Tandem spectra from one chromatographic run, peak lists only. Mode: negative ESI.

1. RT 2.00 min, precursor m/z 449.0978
m/z | Intensität
--- | ---
208.976 | 21
266.963 | 8
268.943 | 32
282.996 | 45
299.026 | 100
299.060 | 7
342.963 | 28
358.992 | 19
377.005 | 14
389.078 | 12

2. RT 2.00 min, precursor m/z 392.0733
m/z | Intensität
--- | ---
208.976 | 14
210.972 | 18
211.974 | 17
283.996 | 23
284.993 | 33
285.993 | 63
300.028 | 35
301.025 | 44
302.025 | 100
376.044 | 12

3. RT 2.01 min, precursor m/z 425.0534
m/z | Intensität
--- | ---
54.982 | 55
113.133 | 76
138.032 | 72
144.901 | 70
299.028 | 100
361.927 | 74

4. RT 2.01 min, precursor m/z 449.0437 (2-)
m/z | Intensität
--- | ---
208.976 | 15
268.943 | 25
282.996 | 44
299.027 | 100
301.006 | 6
317.038 | 9
342.964 | 30
358.994 | 20
389.078 | 12
449.041 | 17

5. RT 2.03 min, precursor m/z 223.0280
m/z | Intensität
--- | ---
74.989 | 4
93.000 | 4
149.009 | 3
206.997 | 2
223.028 | 100

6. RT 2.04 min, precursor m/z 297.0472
m/z | Intensität
--- | ---
74.989 | 3
93.000 | 3
149.008 | 68
264.985 | 41
281.016 | 24
282.996 | 4
297.047 | 100

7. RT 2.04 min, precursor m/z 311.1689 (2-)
m/z | Intensität
--- | ---
52.010 | 3
66.225 | 3
67.503 | 4
68.132 | 3
112.303 | 4
114.788 | 3
176.000 | 4
183.012 | 9
311.169 | 100

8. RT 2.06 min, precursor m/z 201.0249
m/z | Intensität
--- | ---
59.012 | 100
157.035 | 5
159.014 | 5
201.025 | 12

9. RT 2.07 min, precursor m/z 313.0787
m/z | Intensität
--- | ---
74.989 | 13
91.021 | 100
93.000 | 12
223.028 | 12

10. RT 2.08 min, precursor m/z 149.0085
m/z | Intensität
--- | ---
59.966 | 1
74.989 | 7
93.000 | 5
149.009 | 100

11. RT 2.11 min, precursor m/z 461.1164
m/z | Intensität
--- | ---
89.041 | 83
264.984 | 3
281.015 | 27
282.996 | 8
339.003 | 15
355.036 | 6
371.066 | 100
375.024 | 4
445.084 | 10
461.115 | 4

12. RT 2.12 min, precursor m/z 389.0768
m/z | Intensität
--- | ---
208.976 | 31
266.963 | 10
282.995 | 58
299.027 | 100
301.006 | 8
373.047 | 5

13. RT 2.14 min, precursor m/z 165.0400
m/z | Intensität
--- | ---
74.989 | 7
91.021 | 4
93.000 | 5
149.008 | 100
165.040 | 16

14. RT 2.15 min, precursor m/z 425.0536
m/z | Intensität
--- | ---
53.253 | 64
56.503 | 67
56.793 | 73
77.048 | 81
109.560 | 80
135.322 | 100

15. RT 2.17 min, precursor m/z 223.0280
m/z | Intensität
--- | ---
59.966 | 1
74.989 | 4
93.000 | 3
149.009 | 4
206.996 | 2
223.028 | 100

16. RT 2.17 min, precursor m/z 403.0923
m/z | Intensität
--- | ---
89.041 | 10
264.985 | 34
281.015 | 13
282.995 | 7
297.011 | 8
299.027 | 13
301.008 | 4
313.042 | 100
387.062 | 7

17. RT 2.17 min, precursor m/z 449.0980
m/z | Intensität
--- | ---
60.045 | 20
69.971 | 20
81.941 | 17
88.102 | 19
100.103 | 16
144.107 | 19
172.959 | 20
299.027 | 100
342.961 | 27
403.985 | 21

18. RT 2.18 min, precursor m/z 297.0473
m/z | Intensität
--- | ---
58.033 | 4
76.011 | 3
87.912 | 3
135.986 | 4
149.009 | 64
159.933 | 4
264.985 | 41
281.016 | 24
282.996 | 8
297.047 | 100

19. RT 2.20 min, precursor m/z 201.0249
m/z | Intensität
--- | ---
59.012 | 100
157.035 | 5
159.014 | 5
201.025 | 12

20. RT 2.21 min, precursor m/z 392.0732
m/z | Intensität
--- | ---
208.976 | 13
209.976 | 22
210.974 | 25
211.974 | 12
283.996 | 13
284.993 | 34
285.994 | 64
300.026 | 29
301.025 | 35
302.025 | 100

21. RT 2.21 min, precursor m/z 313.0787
m/z | Intensität
--- | ---
74.989 | 8
89.041 | 10
91.021 | 63
93.000 | 9
223.028 | 100
297.048 | 10

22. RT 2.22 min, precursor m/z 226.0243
m/z | Intensität
--- | ---
74.989 | 2
76.986 | 2
93.000 | 2
93.999 | 2
94.997 | 1
150.009 | 3
151.005 | 2
209.976 | 2
209.994 | 2
226.026 | 100

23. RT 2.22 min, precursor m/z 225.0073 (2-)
m/z | Intensität
--- | ---
74.989 | 100
76.986 | 42
93.000 | 80
94.997 | 32
149.009 | 99
151.005 | 71
165.040 | 36
208.975 | 47
208.994 | 64
243.036 | 59

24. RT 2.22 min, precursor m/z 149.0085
m/z | Intensität
--- | ---
59.966 | 1
74.989 | 9
93.000 | 5
149.009 | 100

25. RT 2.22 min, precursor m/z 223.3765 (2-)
m/z | Intensität
--- | ---
74.989 | 100
93.000 | 46
149.009 | 61
206.997 | 36
241.039 | 21

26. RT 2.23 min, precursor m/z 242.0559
m/z | Intensität
--- | ---
91.021 | 5
93.018 | 3
224.029 | 19
225.025 | 9
226.026 | 100

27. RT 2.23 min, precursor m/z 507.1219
m/z | Intensität
--- | ---
89.041 | 86
97.864 | 63
165.040 | 94
217.752 | 68
223.028 | 86
274.866 | 57
371.068 | 100
390.062 | 63
477.278 | 72

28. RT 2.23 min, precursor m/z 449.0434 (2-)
m/z | Intensität
--- | ---
208.976 | 21
225.006 | 11
268.943 | 24
282.996 | 46
299.026 | 100
340.980 | 11
342.963 | 21
358.995 | 21
389.075 | 11
449.043 | 18

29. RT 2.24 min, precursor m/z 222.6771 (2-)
m/z | Intensität
--- | ---
74.989 | 100
93.000 | 37
149.009 | 61
206.996 | 41
241.039 | 33

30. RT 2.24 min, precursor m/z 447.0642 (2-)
m/z | Intensität
--- | ---
51.301 | 6
71.364 | 5
77.226 | 6
92.530 | 5
186.427 | 6
208.976 | 13
223.028 | 34
225.007 | 100
287.259 | 6
357.014 | 9

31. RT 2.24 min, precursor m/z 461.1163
m/z | Intensität
--- | ---
89.041 | 74
281.016 | 35
282.995 | 6
339.004 | 15
355.033 | 7
371.066 | 100
445.086 | 6
461.117 | 4

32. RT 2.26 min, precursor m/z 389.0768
m/z | Intensität
--- | ---
208.976 | 33
266.964 | 10
282.995 | 63
299.027 | 100
301.007 | 9
373.045 | 5

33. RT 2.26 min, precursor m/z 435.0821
m/z | Intensität
--- | ---
59.012 | 6
208.976 | 15
226.988 | 3
282.995 | 35
283.024 | 3
299.027 | 100
301.006 | 7
317.038 | 4
373.046 | 4
389.077 | 10

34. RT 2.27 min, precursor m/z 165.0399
m/z | Intensität
--- | ---
74.989 | 8
91.021 | 4
93.000 | 4
149.009 | 100
165.040 | 15

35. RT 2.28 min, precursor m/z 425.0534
m/z | Intensität
--- | ---
53.309 | 69
55.991 | 66
57.385 | 67
58.992 | 71
121.693 | 78
122.520 | 89
184.005 | 100

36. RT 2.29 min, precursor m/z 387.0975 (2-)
m/z | Intensität
--- | ---
64.678 | 7
74.840 | 8
86.084 | 8
89.042 | 10
107.267 | 9
149.008 | 35
165.039 | 22
264.983 | 15
297.047 | 100
299.025 | 16

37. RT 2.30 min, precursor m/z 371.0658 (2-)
m/z | Intensität
--- | ---
52.307 | 6
89.041 | 42
99.349 | 7
149.009 | 37
195.043 | 7
207.294 | 6
223.028 | 100
296.414 | 8

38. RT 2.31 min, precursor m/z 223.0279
m/z | Intensität
--- | ---
74.989 | 5
93.000 | 2
149.008 | 4
206.997 | 2
223.028 | 100

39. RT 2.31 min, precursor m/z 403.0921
m/z | Intensität
--- | ---
89.041 | 10
211.791 | 6
222.992 | 7
264.984 | 35
281.016 | 18
282.995 | 6
297.012 | 6
299.027 | 11
313.042 | 100
387.057 | 9

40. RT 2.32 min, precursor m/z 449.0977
m/z | Intensität
--- | ---
208.976 | 20
225.007 | 23
226.008 | 7
227.005 | 18
268.943 | 25
282.996 | 42
299.026 | 100
342.963 | 25
358.995 | 20
389.077 | 12

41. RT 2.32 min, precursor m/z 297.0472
m/z | Intensität
--- | ---
93.000 | 3
120.049 | 3
149.009 | 61
264.985 | 48
281.016 | 23
292.925 | 4
297.047 | 100

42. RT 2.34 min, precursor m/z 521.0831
m/z | Intensität
--- | ---
89.041 | 56
101.900 | 22
148.161 | 20
233.227 | 21
281.012 | 20
282.995 | 37
340.982 | 100
371.067 | 26
431.033 | 62
521.082 | 61

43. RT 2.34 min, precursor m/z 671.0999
m/z | Intensität
--- | ---
158.929 | 4
214.205 | 3
491.000 | 100
491.760 | 4
527.549 | 4

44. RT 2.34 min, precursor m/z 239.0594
m/z | Intensität
--- | ---
91.021 | 11
223.028 | 100

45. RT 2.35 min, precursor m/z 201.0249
m/z | Intensität
--- | ---
59.012 | 100
157.035 | 5
159.014 | 8
201.025 | 10

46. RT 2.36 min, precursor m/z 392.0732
m/z | Intensität
--- | ---
208.976 | 9
209.975 | 13
210.972 | 19
211.973 | 11
283.995 | 15
284.993 | 32
285.994 | 52
300.027 | 28
301.024 | 41
302.025 | 100

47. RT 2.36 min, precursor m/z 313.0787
m/z | Intensität
--- | ---
74.989 | 12
89.041 | 8
91.021 | 100
93.000 | 15
223.028 | 51
297.048 | 8

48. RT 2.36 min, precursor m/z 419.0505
m/z | Intensität
--- | ---
87.932 | 43
98.085 | 52
101.984 | 46
116.099 | 54
173.215 | 51
255.742 | 49
377.003 | 100

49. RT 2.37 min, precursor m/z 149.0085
m/z | Intensität
--- | ---
59.966 | 1
74.989 | 7
93.000 | 5
149.009 | 100

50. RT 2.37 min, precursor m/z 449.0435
m/z | Intensität
--- | ---
208.976 | 15
268.943 | 89
282.995 | 41
299.027 | 97
340.984 | 16
342.962 | 97
358.993 | 73
377.004 | 22
389.076 | 12
449.044 | 100

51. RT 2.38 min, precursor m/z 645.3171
m/z | Intensität
--- | ---
86.455 | 14
90.226 | 16
120.409 | 14
129.207 | 16
147.798 | 14
206.303 | 19
206.745 | 17
282.995 | 39
299.027 | 100
389.076 | 24

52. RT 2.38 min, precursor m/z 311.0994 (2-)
m/z | Intensität
--- | ---
89.041 | 98
100.849 | 6
109.727 | 6
138.309 | 6
149.009 | 13
221.049 | 35
223.028 | 17
279.037 | 31
299.026 | 6
311.100 | 100

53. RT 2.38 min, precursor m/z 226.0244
m/z | Intensität
--- | ---
77.967 | 2
93.000 | 2
149.008 | 3
150.008 | 7
166.040 | 4
209.976 | 5
226.026 | 100

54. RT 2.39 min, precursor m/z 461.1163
m/z | Intensität
--- | ---
89.041 | 73
264.985 | 3
281.016 | 29
282.995 | 8
339.005 | 15
355.034 | 5
371.066 | 100
445.083 | 10
461.113 | 4

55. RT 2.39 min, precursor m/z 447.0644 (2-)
m/z | Intensität
--- | ---
89.041 | 7
114.075 | 6
116.378 | 6
121.899 | 6
173.910 | 6
208.977 | 13
223.028 | 40
225.007 | 100
243.018 | 9
357.015 | 23

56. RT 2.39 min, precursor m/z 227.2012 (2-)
m/z | Intensität
--- | ---
51.527 | 4
57.626 | 6
60.252 | 5
75.584 | 5
140.809 | 5
202.435 | 5
208.976 | 15
227.201 | 100
247.941 | 6

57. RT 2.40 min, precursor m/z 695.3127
m/z | Intensität
--- | ---
59.012 | 100
110.011 | 11
318.252 | 10
354.863 | 11
671.401 | 12

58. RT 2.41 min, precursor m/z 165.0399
m/z | Intensität
--- | ---
74.989 | 7
91.021 | 4
93.000 | 5
149.009 | 100
165.040 | 16

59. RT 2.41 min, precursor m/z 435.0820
m/z | Intensität
--- | ---
59.012 | 7
208.976 | 17
266.965 | 4
282.995 | 39
299.027 | 100
301.006 | 6
317.038 | 5
373.046 | 6
389.077 | 11

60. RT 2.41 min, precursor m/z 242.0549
m/z | Intensität
--- | ---
91.021 | 5
93.017 | 4
224.029 | 16
225.026 | 8
226.026 | 100

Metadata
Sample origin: Homo sapiens
MS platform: Thermo Scientific Q Exactive Orbitrap
Run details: time: run-in start (before transplantation); treatment: intracerebroventricular transplantation of allogeneic neural stem cells; clinical group: secondary progressive multiple sclerosis; material: cerebrospinal fluid; method: lipidomics negative mode; time group: START
Data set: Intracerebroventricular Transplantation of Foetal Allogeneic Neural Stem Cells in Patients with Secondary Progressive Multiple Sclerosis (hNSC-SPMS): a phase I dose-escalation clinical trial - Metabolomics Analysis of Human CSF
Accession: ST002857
